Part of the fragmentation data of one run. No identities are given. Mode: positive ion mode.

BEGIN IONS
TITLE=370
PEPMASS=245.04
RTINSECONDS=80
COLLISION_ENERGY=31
113.07 999
END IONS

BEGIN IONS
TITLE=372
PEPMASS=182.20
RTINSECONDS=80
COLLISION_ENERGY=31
136.10 180
165.09 999
END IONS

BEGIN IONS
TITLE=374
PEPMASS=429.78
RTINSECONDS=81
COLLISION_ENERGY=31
137.10 93
140.29 52
162.11 232
169.21 153
186.15 999
213.17 61
231.00 42
248.97 25
294.02 369
301.08 69
319.03 30
341.13 256
341.95 63
353.19 77
355.11 34
358.07 49
369.16 29
370.14 56
371.28 37
385.19 59
386.46 27
388.26 25
402.22 41
411.07 115
412.37 150
413.22 267
419.66 40
422.78 46
END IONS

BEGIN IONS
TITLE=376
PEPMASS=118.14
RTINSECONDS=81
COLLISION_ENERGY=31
58.12 23
72.15 73
76.09 30
100.13 999
END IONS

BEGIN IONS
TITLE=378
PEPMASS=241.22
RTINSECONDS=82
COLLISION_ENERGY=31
84.11 226
98.19 38
126.10 23
128.20 294
129.24 25
144.14 153
152.03 23
158.18 23
168.19 39
196.10 999
197.18 104
213.17 40
223.16 21
241.15 51
END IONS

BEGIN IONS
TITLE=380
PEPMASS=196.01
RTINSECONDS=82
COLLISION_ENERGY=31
164.02 44
178.03 999
179.11 31
196.04 308
END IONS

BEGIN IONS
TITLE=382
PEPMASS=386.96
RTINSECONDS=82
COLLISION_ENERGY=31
152.12 201
223.15 966
224.18 115
225.17 34
351.13 343
369.11 999
370.13 62
END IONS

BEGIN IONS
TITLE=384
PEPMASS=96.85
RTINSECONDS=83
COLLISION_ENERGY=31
55.11 354
67.05 248
69.06 999
78.12 36
79.13 909
82.08 35
97.19 108
END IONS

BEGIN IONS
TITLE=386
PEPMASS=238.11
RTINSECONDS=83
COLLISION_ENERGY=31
178.10 45
192.10 94
194.12 235
195.10 23
202.16 25
220.11 999
221.08 88
END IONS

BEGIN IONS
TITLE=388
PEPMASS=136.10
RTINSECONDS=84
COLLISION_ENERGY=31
89.12 33
107.11 49
118.97 999
END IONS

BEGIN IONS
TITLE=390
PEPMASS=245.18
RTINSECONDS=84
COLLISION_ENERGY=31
113.12 49
115.12 340
116.17 23
127.13 55
139.13 69
157.07 999
158.10 267
172.13 78
175.12 990
176.11 72
183.06 24
203.14 73
214.05 883
215.08 92
227.17 41
END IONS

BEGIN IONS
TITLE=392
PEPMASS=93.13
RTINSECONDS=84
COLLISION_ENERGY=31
57.13 135
75.07 999
END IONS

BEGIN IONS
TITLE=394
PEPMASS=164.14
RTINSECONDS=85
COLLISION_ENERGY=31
89.09 186
90.97 40
94.17 34
101.04 25
103.12 26
107.06 651
108.12 48
109.18 24
112.09 27
117.23 59
118.01 236
119.11 125
121.08 68
122.23 27
128.01 25
131.15 42
132.00 999
133.16 77
133.96 677
135.02 83
136.09 85
137.15 474
145.10 141
146.08 202
147.09 139
149.11 90
150.03 44
164.12 182
END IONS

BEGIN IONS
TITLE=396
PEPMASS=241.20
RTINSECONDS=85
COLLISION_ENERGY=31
84.07 256
98.18 39
126.21 30
128.13 314
129.21 27
130.17 25
144.12 160
158.07 29
168.23 50
196.09 999
197.14 113
213.16 55
222.07 23
223.10 34
241.13 63
END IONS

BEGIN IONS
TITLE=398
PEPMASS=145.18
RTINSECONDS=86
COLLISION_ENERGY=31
85.13 999
86.11 55
99.11 41
103.21 42
127.04 519
END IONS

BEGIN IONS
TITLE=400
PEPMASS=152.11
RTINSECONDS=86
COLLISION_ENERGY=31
89.07 31
93.09 29
107.10 302
108.17 32
109.14 77
123.10 164
124.17 35
133.15 94
135.00 999
END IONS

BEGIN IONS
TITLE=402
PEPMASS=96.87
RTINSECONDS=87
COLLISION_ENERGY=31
55.17 369
59.19 48
67.24 54
69.09 999
79.12 763
97.22 71
END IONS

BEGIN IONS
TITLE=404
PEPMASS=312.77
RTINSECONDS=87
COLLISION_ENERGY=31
101.20 24
127.06 625
128.21 46
145.16 229
146.14 22
173.00 811
174.13 61
204.97 49
220.15 74
249.13 59
267.13 57
279.14 100
281.74 81
285.42 52
287.71 381
291.35 142
293.74 500
294.99 326
296.55 41
297.35 60
300.77 999
305.81 21
306.64 64
END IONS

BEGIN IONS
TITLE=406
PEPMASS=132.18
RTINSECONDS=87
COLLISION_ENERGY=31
86.17 999
END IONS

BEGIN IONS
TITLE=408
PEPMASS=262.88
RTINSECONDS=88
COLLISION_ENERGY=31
86.21 44
131.16 31
132.20 999
173.10 86
174.06 31
186.96 88
187.99 29
203.13 21
216.12 67
217.10 30
230.94 216
243.91 100
245.02 102
245.94 21
249.04 21
END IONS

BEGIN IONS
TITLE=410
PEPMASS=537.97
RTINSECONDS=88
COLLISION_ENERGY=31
245.03 999
406.07 69
406.77 352
529.01 222
END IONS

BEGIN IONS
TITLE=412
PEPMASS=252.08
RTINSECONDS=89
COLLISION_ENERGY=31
130.10 20
136.08 401
137.18 26
162.13 326
163.19 25
188.18 54
192.09 142
193.16 34
206.08 553
207.06 57
220.53 57
229.24 258
234.07 999
235.09 109
243.65 52
END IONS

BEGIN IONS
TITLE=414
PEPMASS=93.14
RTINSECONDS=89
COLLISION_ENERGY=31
75.33 999
END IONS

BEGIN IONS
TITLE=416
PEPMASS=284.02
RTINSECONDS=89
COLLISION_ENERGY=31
152.15 999
END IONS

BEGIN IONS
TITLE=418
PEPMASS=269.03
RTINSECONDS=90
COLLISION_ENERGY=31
137.15 999
END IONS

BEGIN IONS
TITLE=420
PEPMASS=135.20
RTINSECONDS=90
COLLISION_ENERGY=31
89.13 999
END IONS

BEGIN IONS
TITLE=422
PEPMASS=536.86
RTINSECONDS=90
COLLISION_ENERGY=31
269.03 999
400.96 33
404.66 22
END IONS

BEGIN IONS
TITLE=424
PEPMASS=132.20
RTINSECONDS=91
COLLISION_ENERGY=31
86.14 999
END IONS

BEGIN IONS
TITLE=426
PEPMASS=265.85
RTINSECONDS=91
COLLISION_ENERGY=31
121.94 69
131.09 117
132.17 630
135.21 354
144.01 46
150.10 56
156.25 84
176.15 163
189.96 166
191.11 999
192.05 128
201.21 54
207.20 33
216.15 46
218.96 158
220.01 99
222.09 65
233.83 374
236.64 32
237.35 35
238.22 55
241.74 39
247.10 211
248.09 146
249.02 51
250.98 413
252.15 55
257.50 71
END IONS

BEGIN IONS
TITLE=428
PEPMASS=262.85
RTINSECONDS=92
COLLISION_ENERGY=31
86.14 82
131.25 196
132.18 974
148.09 128
162.19 105
172.14 136
173.09 615
174.16 280
184.96 78
187.04 540
188.08 79
191.09 105
202.09 77
204.21 319
212.95 74
215.97 999
217.00 396
217.91 83
219.14 172
221.27 85
226.18 138
230.22 121
231.01 901
233.92 123
236.14 118
243.94 642
245.10 308
246.17 91
END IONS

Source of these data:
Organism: Rattus norvegicus
Instrument: Thermo Q Exactive Orbitrap
Study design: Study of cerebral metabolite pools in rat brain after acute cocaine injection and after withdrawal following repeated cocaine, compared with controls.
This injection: method: positive mode, reversed phase C18-PFP; material: brain tissue; chromatography: Reversed phase; ACE Excel 2 C18-PFP (100 x 2.1mm, 2um)
Project: Cocaine administration and withdrawal
